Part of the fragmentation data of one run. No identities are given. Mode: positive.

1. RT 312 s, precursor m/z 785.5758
268.264 100
371.326 63
269.264 22
372.330 20
415.215 8
372.180 7
122.094 6
412.953 6
437.191 6
438.190 6
105.067 5
109.103 5
487.305 5
781.344 5
246.112 5
123.036 5
255.060 5
371.172 5
543.218 5
115.903 5
275.043 5
299.192 5

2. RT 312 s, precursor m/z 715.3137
177.054 100
145.029 33
117.033 29
137.059 21
178.057 21
327.159 19
521.220 19
203.107 15
247.060 11
522.219 8
151.076 7
328.163 6
353.099 6
316.316 5
437.193 5
161.065 5
254.121 5
442.140 5
112.078 5
326.145 5
135.081 5
145.104 5

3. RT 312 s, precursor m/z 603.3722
415.233 100
397.221 54
585.327 53
227.127 49
567.317 42
586.333 25
416.236 21
153.093 19
568.315 18
125.095 17
398.224 11
97.100 10
228.131 10
107.085 10
417.241 10
549.305 8
603.379 5
171.101 5
126.097 4
245.136 4
135.080 4
399.217 4

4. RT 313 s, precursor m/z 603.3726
415.233 100
397.221 43
227.128 41
585.327 34
567.317 34
416.236 21
586.334 13
568.321 12
398.224 11
228.130 10
125.096 8
245.139 7
549.304 7
587.335 6
569.322 5
153.093 5
417.237 4
135.077 4
171.101 4
550.305 4
107.086 3
154.093 3

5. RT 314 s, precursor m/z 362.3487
344.316 100
163.075 45
105.034 13
308.293 13
345.321 13
326.303 11
279.256 10
143.080 9
235.204 8
269.153 8
337.189 8
217.136 8
269.094 8
297.197 8
141.094 8
183.083 8
303.191 8
342.294 8
109.105 7
218.992 7
164.079 6
327.310 6

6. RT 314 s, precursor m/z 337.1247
335.218 100
259.832 14
195.105 13
335.334 12
105.069 11
159.015 10
275.198 10
313.106 10
325.149 10
170.152 9
281.207 9
322.143 8
276.202 6

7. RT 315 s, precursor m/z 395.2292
177.091 100
105.035 23
201.112 22
377.194 17
178.095 12
273.169 10
129.055 6
106.034 5
356.197 5
123.044 4
195.104 4
202.112 4
213.121 3
247.171 3
308.329 3
196.112 3
179.088 3
330.122 3

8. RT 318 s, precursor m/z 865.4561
155.069 100
111.043 27
113.060 25
822.382 22
593.359 20
217.113 19
123.962 14
155.091 14
289.164 14
579.130 14
605.298 14
165.125 13
315.125 13
127.079 12
181.098 12
257.121 12
422.261 12
111.083 12
341.140 12
383.165 12
425.072 12
505.313 12

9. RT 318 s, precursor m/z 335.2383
333.206 100
327.171 85
317.202 79
91.058 73
333.650 71
106.034 68
275.198 65
203.109 62
150.062 59
264.121 59
319.211 59
149.061 38

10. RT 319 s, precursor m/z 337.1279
335.216 100
321.150 13
203.030 13
234.181 13
129.995 12
217.972 12
168.972 11
224.895 11
317.200 11
335.126 9

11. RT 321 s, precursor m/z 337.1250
335.219 100
335.134 19
129.090 15
294.131 15
95.083 14
222.065 14
271.123 14
301.221 14
93.068 13
117.001 13
124.967 13
182.992 13
212.077 13
109.101 12
125.096 12
214.080 12
282.254 12
285.161 12
298.154 12
319.217 10

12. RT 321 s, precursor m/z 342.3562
163.074 100
105.035 27
339.889 21
307.185 20
164.081 18
137.091 16
306.687 16
201.029 15
202.017 15
289.180 15
172.108 15
191.102 15
281.143 15
305.240 15
323.792 15
325.077 15
325.194 11

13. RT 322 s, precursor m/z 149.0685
105.033 100
106.037 9
107.081 6
132.004 6
131.929 5

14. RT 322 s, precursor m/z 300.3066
282.279 100
283.279 20
275.261 14
258.254 14
257.253 12
239.246 11
119.046 8
156.110 8
214.161 8
282.315 8
123.118 8
127.114 7
252.264 7
259.255 7
105.032 7
194.143 7
258.964 7
264.258 7
282.211 7
164.081 5

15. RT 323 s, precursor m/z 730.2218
434.077 100
416.066 56
149.060 36
417.069 19
435.082 18
413.275 14
337.094 13
327.063 12
291.036 12
400.706 9
232.171 9
294.037 9
179.057 8
315.120 8
513.881 8
123.118 8
215.022 8
247.137 8
270.087 8
509.025 8
249.047 7
569.292 7

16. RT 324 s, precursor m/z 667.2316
353.080 100
354.078 20
355.081 11
186.041 4
119.086 4
275.079 4
287.061 4
343.214 4
134.103 3
209.114 3
274.081 3
512.232 3
609.001 3
163.080 3
209.051 3
265.150 3
149.058 3
388.225 3
396.301 3
211.978 3
219.098 3
247.118 3

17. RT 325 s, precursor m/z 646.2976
337.105 100
149.060 52
315.122 15
105.034 9
316.125 5
332.150 5
150.064 4
333.151 3

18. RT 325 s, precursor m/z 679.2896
365.135 100
337.104 58
338.106 22
366.136 12
579.397 8
570.293 8
677.323 8
203.131 8
643.401 7
149.056 7
235.174 7
534.279 7
550.377 7
206.127 6
227.011 6
451.111 6
519.330 6
649.416 6
225.023 6
237.034 6
241.120 6
291.162 6

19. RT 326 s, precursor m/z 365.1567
284.953 100
346.171 92
282.174 88
284.121 85
127.110 81
149.019 81
277.224 81
363.165 81
105.030 77
105.071 77
169.088 77
176.122 77
203.149 77
237.929 77
362.225 77
107.083 73
269.085 73
203.182 65
235.091 58
349.237 58

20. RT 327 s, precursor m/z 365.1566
323.161 100
315.160 51
133.103 49
193.120 47
248.169 47
363.256 47
241.193 45
304.230 45
243.095 43
247.127 43
250.143 43
266.167 40
317.214 40
363.157 30

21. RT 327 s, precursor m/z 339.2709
337.105 100

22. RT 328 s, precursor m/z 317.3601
149.059 100
105.033 22
245.227 14
150.062 12
281.245 10
301.228 8
263.240 8
264.240 8
111.120 8
155.142 7
253.250 7
141.126 7
106.040 6
181.160 6
196.162 5
95.085 5
161.052 5
261.221 5
109.103 5
161.136 5
165.124 4
165.166 4

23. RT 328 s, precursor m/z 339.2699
337.105 100
141.957 11
113.959 6
212.083 5
229.109 4
184.993 4
226.026 3
244.077 3
337.288 3

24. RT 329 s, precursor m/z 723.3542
337.104 100
338.108 26
339.251 15
645.307 10
285.194 6
410.204 5
340.254 4
119.088 4
233.181 4
325.217 4
338.242 4
405.223 4
551.292 4
645.359 4
91.056 4
113.091 4
119.053 4
204.093 4
262.106 4
345.195 4
406.231 4
409.198 4

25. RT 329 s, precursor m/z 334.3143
149.059 100
105.033 30
150.063 24
332.314 10
151.064 7
331.214 6
95.085 5
272.067 4
153.127 4
190.065 4
239.120 4
99.081 4
281.251 4
151.099 4
153.994 4
222.089 4
299.259 4
211.098 4
229.115 4
263.233 3
332.191 3

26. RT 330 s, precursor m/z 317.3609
149.059 100
105.032 30
150.065 19
223.065 9
256.092 7
101.060 6
135.117 5
299.208 5
136.076 5
192.179 5
209.011 5
139.965 5
141.165 5
273.187 5
107.088 5
177.089 5
232.126 5
245.025 5
281.057 5
297.228 5
300.057 5
106.039 5

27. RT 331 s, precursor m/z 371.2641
171.099 100
189.111 82
227.127 68
307.879 39
292.184 36
107.086 35
155.106 35
211.166 35
301.107 35
319.175 35
128.118 33
145.123 33
228.129 32
130.052 31
163.070 31
323.949 31
111.076 29
127.111 29
97.103 28
301.166 28
348.205 28
355.229 28

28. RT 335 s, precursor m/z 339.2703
337.105 100
337.273 16
159.971 14
337.237 14
183.102 9
299.051 9
123.041 8
132.080 8
114.067 7
318.877 7
320.220 7
164.077 7
212.085 7
252.058 7
131.990 6
178.924 6
185.096 6
202.062 6
253.114 6
278.042 6
293.231 6
337.160 6

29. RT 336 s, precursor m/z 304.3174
212.237 100
91.053 82
135.120 44
184.104 42
286.927 42
151.072 40
241.129 40
245.159 40
271.173 40
244.213 38
279.187 38
287.152 36
289.269 36
289.823 36
267.151 35
282.171 35
113.064 31

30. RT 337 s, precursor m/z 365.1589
363.157 100
118.071 4
186.122 4
341.124 4
168.959 3
135.081 3
363.242 3
127.112 3
147.120 3
165.074 3

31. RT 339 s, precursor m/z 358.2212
191.106 100
163.076 57
161.095 32
192.110 18
164.078 14
135.080 11
105.034 9
107.050 8
356.353 8
282.161 6
96.977 6
138.876 6
166.166 6
189.050 6
356.390 5
191.152 5
289.150 5
142.977 5
121.103 5
156.048 5
257.077 5
356.178 5

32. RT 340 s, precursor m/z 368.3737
366.139 100
277.210 72
366.238 53
102.090 43
123.076 43
219.174 43
161.123 41
316.093 40
98.973 38
106.051 38
216.150 38
307.259 38
351.261 38
351.209 36
179.140 30
235.171 28
365.133 25

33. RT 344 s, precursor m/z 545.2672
543.339 100
519.516 77
527.294 64
344.209 62
372.253 60
167.108 57
425.211 57
109.105 55
499.000 55
227.124 53
117.075 51
499.391 51
509.491 51
197.127 49
314.155 49
390.190 49
507.516 49
121.027 47
171.102 47
269.169 47
496.777 47
91.050 45

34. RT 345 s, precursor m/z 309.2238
193.121 100
123.047 19
293.213 15
291.193 12
194.125 9
249.154 9
194.199 7
275.210 7
277.154 7
135.120 6
265.211 6
124.048 6
136.062 6
139.036 6
209.120 6
153.018 6
133.066 5
143.087 5
194.984 5
248.172 5
307.088 5
264.163 5

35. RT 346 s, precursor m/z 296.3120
257.245 100
258.252 39
222.104 28
98.106 22
257.211 21
281.217 21
255.231 20
279.230 20
111.118 19
208.942 19
215.198 19
141.971 18
276.259 18
121.101 17
126.136 17
163.075 17
207.090 17
248.081 17
139.105 17
193.167 17
271.099 17
294.212 17

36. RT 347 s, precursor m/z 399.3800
296.295 100
297.297 34

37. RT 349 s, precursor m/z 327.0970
285.276 100
152.063 42
233.038 42
153.070 41
286.280 41
267.266 33
303.288 32
219.195 30
145.063 28
91.052 26
253.209 26
277.224 26
310.217 26
261.241 25
285.215 25
324.776 24
169.065 23
305.168 23
107.083 22
216.197 22
224.111 22
267.135 22

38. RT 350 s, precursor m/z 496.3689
184.073 100
125.001 89
104.108 54
478.334 22
197.130 22
479.345 21
173.129 17
123.083 17
165.089 17
182.122 17
185.065 17
216.168 17
433.136 17
115.076 16
143.087 15
245.137 15
331.218 15
368.195 15
121.065 15
152.122 15
221.006 15
378.041 15

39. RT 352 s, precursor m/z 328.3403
310.310 100
285.280 28
149.059 23
311.313 23
286.281 17
303.291 10
211.985 8
111.114 8
298.182 8
110.100 7
144.943 7
193.114 7
208.101 7
255.142 7
195.147 7
309.147 7
141.091 7
251.097 7
312.323 7
97.994 6
124.958 6
141.162 6

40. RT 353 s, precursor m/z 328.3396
310.311 100
311.313 42
285.276 11
280.300 9
304.292 9
149.059 6
267.267 6
292.298 6
286.278 5
310.349 5
281.305 5
271.166 4
293.209 4
268.272 4
105.032 4
110.102 4
194.121 4
263.905 4
267.840 4
290.219 4
109.088 3
245.190 3

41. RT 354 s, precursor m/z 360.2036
163.076 100
105.033 40
164.079 16
107.038 3

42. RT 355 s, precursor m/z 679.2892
337.105 100
365.135 74
338.105 34
366.136 18
677.327 11
335.190 10
335.094 6
367.149 6
149.058 6
335.125 6
352.036 6
358.299 6
423.287 6
536.819 6
105.033 6
321.185 6
387.297 5
657.477 5
107.088 5
245.178 5
363.123 5
676.332 5

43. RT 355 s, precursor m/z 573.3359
313.273 100
314.277 27
556.298 25
393.241 24
537.278 24
555.290 24
317.066 16
365.132 14
439.269 12
246.147 11
398.270 11
108.053 10
212.101 10
316.287 10
517.357 10
95.049 9
98.986 9
155.012 9
228.123 9
232.129 9
285.071 9
398.679 9

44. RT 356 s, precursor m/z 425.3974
322.310 100
323.311 21
326.273 4
193.156 4
105.069 3
143.106 3

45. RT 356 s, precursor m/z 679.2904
337.106 100
365.136 86
338.111 24
366.139 24
339.114 13
471.706 10
163.079 9
239.132 9
163.120 8
367.137 8
389.232 8
295.045 8
378.199 8
501.245 8
590.413 8
483.332 8
293.242 7
303.015 7
405.236 7
649.290 7
677.404 7
202.096 7

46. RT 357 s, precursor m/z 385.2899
196.093 100
138.087 75
220.220 31
250.017 31
240.037 29
318.150 28
180.064 26
232.892 24
234.010 24
296.139 24
134.091 23
140.094 23
173.996 23
296.249 23
318.178 23
151.062 22
213.167 22
261.218 22
309.224 22
323.119 22
383.114 22
197.099 18

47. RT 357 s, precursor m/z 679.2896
337.104 100
365.136 67
338.108 33
366.140 29
339.112 11
366.174 9
534.817 9
469.222 8
313.208 8
163.073 7
261.154 7
232.124 7
385.260 7
285.067 7
395.197 7
471.231 7
625.430 7
99.048 6
303.201 6
340.124 6
367.222 6
507.787 6

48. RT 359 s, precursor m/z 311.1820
135.044 100
161.097 26
125.057 11
136.047 9
279.223 9
162.104 8
99.079 7
269.222 7
107.054 7
105.071 7
146.072 6
214.100 6
109.101 6
253.221 6
295.233 6
135.118 6
150.023 6
91.050 5
136.928 5
193.124 5
217.169 5
229.127 5

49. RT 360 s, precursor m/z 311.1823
135.043 100
161.095 28
291.191 16
136.049 14
245.193 13
309.123 12
277.215 9
182.114 8
295.175 8
131.051 7
251.207 7
150.962 7
171.118 7
223.204 7
292.242 7
125.058 6
127.143 6
93.068 6
97.065 6
131.084 6
235.003 6
165.128 6

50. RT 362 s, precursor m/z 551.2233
149.060 100
193.086 31
105.034 29
150.062 12
163.076 12
549.284 10
148.883 8
341.099 8
157.101 8
194.089 8
212.918 8
526.979 8
240.203 7
180.147 7
337.178 7
359.257 7
388.209 7
189.107 7
252.162 7
537.009 7
549.374 7
351.138 7

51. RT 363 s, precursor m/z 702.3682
365.136 100
163.075 41
343.156 21
105.033 12
360.181 6
164.079 4

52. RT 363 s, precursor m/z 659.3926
365.135 100
366.139 19
365.192 11
367.147 9
317.206 7
285.128 6
161.100 6
261.041 6
366.191 6
538.824 6
173.134 6
267.092 6
315.196 6
321.207 6
391.219 6
175.070 5
299.137 5
370.116 5
625.427 5
261.141 5
307.136 5
479.219 5

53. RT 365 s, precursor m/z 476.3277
191.107 100
309.208 29
135.080 28
192.109 24
107.049 12
459.271 11
253.137 7
163.075 7
235.133 6
161.097 6
234.097 6
254.145 5
309.150 5
310.210 5
323.164 5
413.312 5
307.174 5
474.297 4
173.096 4
147.091 4
105.033 4
473.297 4

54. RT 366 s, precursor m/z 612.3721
177.091 100
377.197 76
401.217 46
105.033 44
273.170 36
111.043 32
402.219 31
577.302 17
274.173 15
473.280 15
178.095 13
595.308 12
201.111 11
474.279 10
378.200 10
403.228 8
596.311 8
123.043 7
505.241 6
101.060 6
129.054 6
337.365 6

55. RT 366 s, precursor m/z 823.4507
481.257 100
365.134 27
482.264 23
366.137 10
483.256 6
241.021 5
402.224 5
656.830 5
723.343 5
183.100 4
369.076 4
181.026 4
185.017 4
443.245 4
676.878 4
771.500 4
126.099 4
129.065 4
184.069 4
337.142 4
419.345 4
485.293 4

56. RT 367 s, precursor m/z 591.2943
177.090 100
273.169 79
377.199 74
401.217 66
577.302 29
201.110 22
473.274 17
420.185 15
365.130 13
129.055 12
105.032 11
395.212 11
111.042 9
423.217 9
244.002 7
245.150 7
271.943 7
329.166 7
505.235 7
289.215 7
145.106 7
245.966 7

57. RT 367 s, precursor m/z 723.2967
381.109 100
382.114 32
383.111 14
384.111 6
365.132 4
379.150 3

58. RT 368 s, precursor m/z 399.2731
163.075 100
299.160 76
199.073 37
105.034 28
300.166 16
271.153 10
361.171 8
225.095 7
288.005 7
111.114 7
304.040 7
324.275 7
157.011 7
263.240 6
115.038 6
200.076 6
311.058 6
98.980 6
203.174 6
229.190 6
255.136 6
285.124 6

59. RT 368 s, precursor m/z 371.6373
105.032 100
163.076 70
370.114 56
295.044 18
309.095 17
106.037 12
164.078 10
253.017 10
310.095 10
363.786 10
292.129 9
295.107 8
337.273 8
369.443 8
190.998 7
279.032 7
341.033 7
206.206 7
279.130 7
313.044 7
343.096 7
354.326 7

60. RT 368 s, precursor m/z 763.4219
421.233 100
365.135 45
422.239 31
437.090 12
163.080 11
221.058 10
321.149 10
438.088 9
417.076 9
423.092 9
91.054 9
435.092 9
499.186 8
179.003 7
180.080 7
283.154 7
291.060 7
418.089 7
523.238 7
351.209 6
370.074 6
538.317 6

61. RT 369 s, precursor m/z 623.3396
365.133 100
383.246 51
265.198 46
97.065 44
366.140 42
282.031 39
443.337 39
175.110 37
264.060 37
603.322 37
619.363 37
106.072 35
173.116 35
362.127 35
363.229 35
395.209 35
133.064 33
183.051 33
192.135 33
205.086 33
273.144 33
310.126 33

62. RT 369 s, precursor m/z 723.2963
381.110 100
382.112 26
383.113 13
384.108 8
365.142 8
291.189 6
187.146 6
261.025 6
163.074 6
364.982 6
445.096 5
179.007 5
345.228 5
589.481 5
144.118 5
211.083 5
317.179 5
567.296 5
227.139 5
245.081 5
394.218 5
458.658 5

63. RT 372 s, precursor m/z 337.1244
291.678 100
109.098 92
238.076 92
107.079 84
130.077 84
237.123 84
120.134 76
239.172 76

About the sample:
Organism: Homo sapiens
Mass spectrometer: maXis
Material: skin swab
Title: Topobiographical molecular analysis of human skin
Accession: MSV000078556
